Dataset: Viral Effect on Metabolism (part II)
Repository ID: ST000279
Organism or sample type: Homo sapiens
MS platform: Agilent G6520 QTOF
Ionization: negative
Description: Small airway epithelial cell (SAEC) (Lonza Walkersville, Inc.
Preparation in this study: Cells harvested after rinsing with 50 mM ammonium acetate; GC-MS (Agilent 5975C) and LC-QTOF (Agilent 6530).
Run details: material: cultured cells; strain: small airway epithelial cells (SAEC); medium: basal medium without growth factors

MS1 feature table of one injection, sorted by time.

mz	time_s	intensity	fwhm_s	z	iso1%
448.267	1289	1.2e3	15	-	-
116.998	1289	1.1e3	14	-	-
253.070	1292	1.3e3	12	-	-
271.028	1292	1.1e3	4	-	-
260.918	1293	1.2e3	52	-	-
489.271	1293	1.1e3	7	-	-
307.077	1294	1.2e3	43	-	-
583.340	1294	1.0e3	37	-	-
450.313	1295	1.6e3	71	-	-
188.938	1295	1.1e3	38	-	-
195.034	1295	9.9e2	35	-	-
461.284	1296	1.1e3	7	-	-
435.288	1297	1.8e3	13	-	-
263.035	1298	1.5e3	17	-	-
156.949	1299	2.9e3	20	-	-
365.237	1300	1.2e3	21	1	29
288.910	1303	1.3e3	50	-	-
263.040	1304	1.3e3	7	-	-
173.078	1304	1.2e3	8	-	-
253.069	1304	1.2e3	6	-	-
609.355	1305	1.2e3	20	-	-
247.056	1310	2.6e3	12	-	-
196.905	1311	1.0e3	7	-	-
285.046	1312	3.1e3	266	1	23
380.902	1312	1.0e3	25	-	-
461.288	1313	1.3e3	109	-	-
364.236	1313	1.0e3	11	-	-
983.996	1314	1.4e3	35	-	-
271.024	1315	1.2e3	34	-	-
168.966	1316	1.3e3	11	-	-
463.288	1316	1.1e3	16	-	-
167.024	1317	1.3e3	100	-	-
448.267	1317	1.3e3	60	-	-
1062.019	1317	1.2e3	60	-	-
370.867	1318	1.0e3	27	-	-
286.912	1321	3.0e3	78	-	-
176.978	1321	1.1e3	49	-	-
249.023	1322	2.0e3	33	-	-
288.910	1323	1.4e3	22	-	-
254.905	1323	1.1e3	13	-	-
134.971	1324	1.7e3	66	-	-
591.335	1324	1.4e3	313	-	-
489.277	1324	1.1e3	28	-	-
253.216	1324	1.0e3	43	-	-
414.872	1329	1.1e3	19	-	-
274.881	1330	1.5e3	58	-	-
253.071	1331	1.3e3	28	-	-
475.304	1333	9.9e2	4	-	-
474.840	1334	1.5e3	39	-	-
166.976	1335	1.7e3	11	-	-
263.038	1335	1.5e3	56	-	-
370.866	1335	1.1e3	20	-	-
312.986	1337	1.2e3	122	-	-
288.915	1339	1.3e3	11	-	-
168.964	1339	1.3e3	32	-	-
249.022	1342	2.0e3	6	-	-
196.994	1342	1.3e3	112	-	-
254.903	1342	1.2e3	29	-	-
380.899	1342	1.1e3	22	-	-
312.990	1343	1.1e3	6	-	-
188.939	1343	1.0e3	25	-	-
257.924	1344	2.0e3	97	-	-
253.072	1346	1.3e3	8	-	-
318.885	1346	1.0e3	25	-	-
271.025	1347	1.6e3	24	-	-
983.998	1347	1.3e3	114	-	-
275.106	1348	1.0e3	25	-	-
609.351	1349	1.4e3	127	-	-
271.079	1350	1.1e3	43	-	-
288.911	1351	1.5e3	15	-	-
112.985	1352	1.1e3	47	-	-
195.034	1352	1.0e3	23	-	-
176.977	1355	1.0e3	18	-	-
435.289	1356	1.5e3	11	-	-
204.913	1356	1.3e3	85	-	-
249.024	1357	2.3e3	31	-	-
196.903	1358	1.3e3	28	-	-
423.278	1360	1.1e3	12	-	-
198.955	1361	1.6e3	125	-	-
288.911	1363	1.6e3	36	-	-
345.012	1363	1.1e3	17	-	-
294.889	1364	1.5e3	19	-	-
271.081	1365	1.1e3	19	-	-
297.028	1365	1.0e3	102	-	-
253.069	1366	1.5e3	39	-	-
473.272	1366	1.3e3	10	-	-
227.202	1366	1.2e3	95	-	-
304.171	1366	1.0e3	25	-	-
260.920	1367	1.7e3	85	-	-
259.920	1369	1.7e3	91	-	-
274.880	1371	1.7e3	54	-	-
263.036	1371	1.5e3	13	-	-
249.024	1372	2.3e3	21	-	-
275.106	1372	1.1e3	49	-	-
364.238	1374	1.3e3	68	-	-
255.022	1375	1.2e3	26	-	-
116.998	1375	1.1e3	28	-	-
168.963	1378	1.2e3	11	-	-
450.313	1380	1.2e3	90	-	-
196.904	1381	1.0e3	12	-	-
176.977	1381	9.9e2	13	-	-
212.923	1382	1.0e3	9	-	-
174.059	1385	2.1e3	286	-	-
198.956	1385	1.5e3	58	-	-
132.997	1385	1.2e3	61	-	-
196.992	1386	1.3e3	34	-	-
195.034	1386	1.1e3	37	-	-
476.839	1388	1.4e3	46	-	-
294.888	1388	1.3e3	7	-	-
318.887	1389	1.4e3	60	-	-
263.038	1391	1.3e3	15	-	-
440.871	1392	2.5e3	273	1	34
253.071	1392	1.5e3	26	-	-
192.069	1392	1.1e3	129	-	-
216.919	1393	9.9e2	15	-	-
294.891	1394	1.5e3	24	-	-
330.998	1394	1.2e3	66	-	-
271.081	1396	1.2e3	44	-	-
312.900	1398	1.1e3	22	-	-
209.071	1399	1.5e3	10	-	-
271.028	1400	1.5e3	46	-	-
167.023	1400	1.2e3	29	-	-
448.269	1400	1.0e3	48	-	-
112.985	1400	9.9e2	10	-	-
249.023	1402	2.2e3	8	-	-
599.379	1403	1.3e3	27	-	-
337.233	1403	1.1e3	57	-	-
288.910	1404	1.8e3	16	-	-
260.918	1405	1.4e3	45	-	-
325.021	1406	1.0e3	37	-	-
364.887	1407	1.1e3	44	-	-
473.281	1408	1.4e3	52	-	-
196.993	1408	1.1e3	63	-	-
461.291	1408	1.0e3	9	-	-
196.904	1409	1.1e3	10	-	-
249.020	1410	2.1e3	6	1	22
176.977	1410	1.2e3	38	-	-
439.875	1412	1.1e3	97	-	-
205.053	1413	1.1e3	62	-	-
456.835	1414	1.2e3	8	-	-
121.129	1415	1.4e3	40	-	-
263.037	1416	1.6e3	38	-	-
195.033	1416	1.1e3	18	-	-
168.964	1417	1.2e3	34	-	-
260.920	1417	1.1e3	11	-	-
255.021	1417	1.0e3	17	-	-
288.909	1419	1.8e3	9	-	-
132.997	1420	1.3e3	51	-	-
476.839	1421	1.5e3	140	-	-
197.035	1421	9.8e2	34	-	-
578.815	1422	1.2e3	68	-	-
380.902	1423	1.6e3	129	1	23
270.881	1425	2.1e3	140	-	-
253.071	1425	1.6e3	24	-	-
439.874	1426	1.3e3	141	-	-
441.871	1426	1.1e3	117	-	-
195.030	1428	1.2e3	10	-	-
255.023	1429	1.2e3	46	-	-
423.276	1429	1.0e3	72	-	-
517.850	1429	1.0e3	125	-	-
196.903	1433	1.2e3	14	-	-
448.268	1433	1.0e3	43	-	-
249.023	1434	2.3e3	33	-	-
312.902	1435	1.3e3	53	-	-
198.955	1436	1.5e3	96	-	-
171.136	1436	1.3e3	9	-	-
271.081	1436	1.2e3	13	-	-
274.881	1438	2.1e3	59	-	-
500.837	1438	1.2e3	138	1	44
578.812	1440	1.2e3	21	1	58
358.879	1441	2.3e3	168	-	-
416.272	1441	2.1e3	12	-	-
196.994	1442	1.2e3	8	-	-
205.053	1442	1.1e3	96	-	-
249.024	1443	2.0e3	8	-	-
312.987	1443	1.9e3	70	-	-
192.903	1444	2.6e3	398	-	-
330.999	1444	1.0e3	9	-	-
412.827	1445	1.3e3	21	-	-
364.890	1445	1.1e3	42	-	-
450.314	1445	1.0e3	51	-	-
247.056	1448	2.9e3	139	-	-
398.862	1448	1.9e3	72	-	-
176.930	1450	2.4e3	174	-	-
254.905	1450	1.5e3	97	-	-
263.038	1450	1.4e3	57	-	-
257.924	1451	2.6e3	261	-	-
195.032	1451	1.2e3	14	-	-
176.977	1451	1.0e3	20	-	-
364.886	1451	1.0e3	6	-	-
204.913	1452	1.1e3	63	-	-
253.217	1452	9.8e2	79	-	-
518.848	1454	1.8e3	254	-	-
260.920	1454	1.7e3	13	-	-
312.900	1454	1.3e3	33	-	-
325.025	1454	1.0e3	18	-	-
168.964	1455	1.4e3	143	-	-
397.864	1456	2.6e3	224	-	-
249.022	1457	2.3e3	14	-	-
271.028	1457	2.0e3	53	1	23
